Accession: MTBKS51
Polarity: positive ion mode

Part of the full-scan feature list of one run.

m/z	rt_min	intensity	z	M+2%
569.595	16.46	4.0e1	-	-
369.321	16.46	3.5e1	-	-
507.468	16.47	9.5e1	-	-
477.418	16.47	9.5e1	-	-
425.377	16.47	9.5e1	-	-
557.463	16.47	9.4e1	-	-
547.490	16.47	9.1e1	-	-
698.605	16.47	7.4e1	-	-
567.564	16.47	7.1e1	-	-
103.959	16.47	5.7e1	-	-
291.255	16.47	5.7e1	-	-
474.395	16.47	5.3e1	-	-
409.364	16.47	5.1e1	-	-
407.339	16.47	4.8e1	-	-
500.418	16.47	4.4e1	-	-
417.324	16.47	3.7e1	-	-
854.576	16.47	3.4e1	-	-
523.493	16.48	9.7e1	-	-
494.466	16.48	9.2e1	-	-
802.640	16.48	7.8e1	-	-
707.515	16.48	5.3e1	-	-
606.592	16.49	1.2e2	-	-
590.573	16.49	1.1e2	-	-
622.620	16.49	9.8e1	-	-
436.394	16.49	9.1e1	-	-
394.350	16.49	9.0e1	-	-
491.436	16.49	8.4e1	-	-
525.513	16.49	7.2e1	-	-
630.495	16.49	6.0e1	-	-
486.402	16.49	5.4e1	-	-
795.581	16.49	4.8e1	-	-
431.333	16.49	4.0e1	-	-
322.303	16.49	3.9e1	-	-
686.674	16.49	3.4e1	-	-
559.476	16.50	9.7e1	-	-
506.467	16.50	8.9e1	-	-
479.423	16.50	8.4e1	-	-
443.342	16.50	8.0e1	-	-
489.417	16.50	7.8e1	-	-
492.445	16.50	7.7e1	-	-
425.388	16.50	7.0e1	-	-
434.381	16.50	5.7e1	-	-
759.608	16.50	5.6e1	-	-
810.570	16.50	3.4e1	-	-
804.612	16.50	3.3e1	-	-
423.362	16.51	1.0e2	-	-
452.412	16.51	1.0e2	-	-
515.437	16.51	7.3e1	-	-
747.587	16.51	7.2e1	-	-
577.557	16.51	6.0e1	-	-
460.390	16.51	5.8e1	-	-
371.293	16.51	5.8e1	-	-
652.676	16.51	5.2e1	-	-
803.637	16.51	5.1e1	-	-
759.619	16.51	4.0e1	-	-
466.425	16.52	1.1e2	-	-
568.582	16.52	9.9e1	-	-
571.472	16.52	9.7e1	-	-
502.430	16.52	6.7e1	-	-
497.404	16.52	5.2e1	-	-
760.603	16.52	5.2e1	-	-
389.292	16.52	3.5e1	-	-
408.363	16.52	8.6e1	-	-
703.566	16.52	8.4e1	-	-
553.559	16.52	6.1e1	-	-
706.531	16.52	5.8e1	-	-
644.615	16.52	5.6e1	-	-
728.599	16.52	5.5e1	-	-
514.441	16.52	5.4e1	-	-
446.362	16.52	5.4e1	-	-
676.687	16.52	4.9e1	-	-
251.190	16.52	3.4e1	-	-
602.565	16.53	1.1e2	-	-
357.267	16.53	1.1e2	1	-
480.438	16.53	1.0e2	-	-
493.449	16.53	9.4e1	-	-
684.591	16.53	9.0e1	-	-
758.615	16.53	7.9e1	-	-
765.528	16.53	7.7e1	-	-
539.533	16.53	7.5e1	-	-
403.304	16.53	4.2e1	-	-
704.713	16.53	3.8e1	-	-
772.614	16.53	3.6e1	-	-
706.729	16.53	3.1e1	-	-
588.550	16.54	1.1e2	-	-
620.614	16.54	1.0e2	-	-
527.446	16.54	1.0e2	-	-
449.384	16.54	9.7e1	-	-
714.592	16.54	9.7e1	1	-
532.485	16.54	7.9e1	-	-
451.404	16.54	7.6e1	-	-
616.591	16.54	7.5e1	-	-
478.431	16.54	7.4e1	-	-
518.466	16.54	7.1e1	-	-
565.463	16.54	6.0e1	-	-
420.367	16.54	5.3e1	-	-
395.343	16.54	4.9e1	-	-
365.294	16.54	4.4e1	-	-
729.579	16.54	4.3e1	-	-
698.616	16.55	8.6e1	-	-
648.646	16.55	8.3e1	-	-
599.513	16.55	7.4e1	-	-
616.473	16.55	7.3e1	-	-
551.542	16.55	7.0e1	-	-
476.424	16.55	6.5e1	-	-
446.351	16.55	6.2e1	-	-
402.300	16.55	5.1e1	-	-
722.502	16.55	3.2e1	-	-
380.327	16.56	9.3e1	-	-
540.554	16.56	8.3e1	-	-
475.405	16.56	7.6e1	-	-
575.434	16.56	6.3e1	-	-
633.528	16.56	4.8e1	-	-
837.607	16.56	4.6e1	-	-
555.566	16.56	4.1e1	-	-
353.292	16.56	3.5e1	-	-
672.545	16.57	7.4e1	-	-
488.404	16.57	6.6e1	-	-
721.515	16.57	6.5e1	-	-
563.539	16.57	6.3e1	-	-
699.598	16.57	6.2e1	-	-
512.528	16.57	5.5e1	-	-
354.291	16.57	5.4e1	-	-
500.408	16.57	3.9e1	-	-
359.246	16.57	3.7e1	-	-
142.102	16.57	3.4e1	-	-
542.562	16.57	3.0e1	-	-
596.600	16.57	8.2e1	-	-
640.555	16.57	7.0e1	-	-
381.324	16.57	5.3e1	-	-
313.239	16.57	5.1e1	-	-
336.296	16.57	5.0e1	-	-
717.586	16.57	3.3e1	-	-
735.472	16.58	1.1e2	1	-
517.435	16.58	1.0e2	-	-
518.460	16.58	7.3e1	-	-
540.560	16.58	7.3e1	-	-
627.533	16.58	7.2e1	-	-
660.649	16.58	6.8e1	-	-
597.500	16.58	6.3e1	-	-
662.501	16.58	6.0e1	-	-
525.430	16.58	5.4e1	-	-
763.549	16.58	5.1e1	-	-
469.445	16.58	5.1e1	-	-
597.614	16.58	3.4e1	-	-
520.480	16.59	9.8e1	-	-
473.376	16.59	9.1e1	-	-
535.495	16.59	9.1e1	-	-
465.418	16.59	8.8e1	-	-
451.396	16.59	8.3e1	-	-
499.402	16.59	7.5e1	-	-
610.635	16.59	7.0e1	-	-
664.675	16.59	6.7e1	-	-
571.482	16.60	1.1e2	-	-
452.407	16.60	9.8e1	-	-
479.437	16.60	9.1e1	-	-
519.463	16.60	9.0e1	-	-
450.404	16.60	8.9e1	-	-
411.365	16.60	8.2e1	-	-
703.560	16.60	7.3e1	-	-
476.414	16.60	7.3e1	-	-
583.506	16.60	7.1e1	-	-
355.292	16.60	4.3e1	-	-
920.720	16.60	3.1e1	-	-
383.339	16.60	3.1e1	-	-
601.505	16.61	9.1e1	-	-
636.647	16.61	9.0e1	-	-
582.596	16.61	8.2e1	-	-
408.369	16.61	8.0e1	-	-
511.501	16.61	6.9e1	-	-
596.509	16.61	6.3e1	-	-
385.294	16.61	3.6e1	-	-
455.391	16.62	9.2e1	-	-
515.423	16.62	8.2e1	-	-
495.466	16.62	7.7e1	-	-
453.417	16.62	7.2e1	-	-
377.311	16.62	5.5e1	-	-
669.558	16.62	4.7e1	-	-
647.640	16.62	4.2e1	-	-
405.317	16.62	4.2e1	-	-
833.673	16.62	3.6e1	-	-
626.540	16.63	1.1e2	-	-
622.636	16.63	8.3e1	-	-
574.445	16.63	7.8e1	-	-
618.477	16.63	6.8e1	-	-
514.434	16.63	4.7e1	-	-
696.615	16.63	4.6e1	-	-
635.454	16.63	3.8e1	-	-
590.573	16.63	1.1e2	-	-
527.434	16.63	1.1e2	-	-
557.464	16.63	1.0e2	-	-
634.624	16.63	9.3e1	-	-
654.577	16.63	6.4e1	-	-
433.355	16.63	5.5e1	-	-
751.530	16.63	5.3e1	-	-
644.617	16.63	5.2e1	-	-
672.649	16.63	4.9e1	-	-
742.626	16.63	4.7e1	-	-
702.705	16.63	3.5e1	-	-
620.619	16.64	1.1e2	-	-
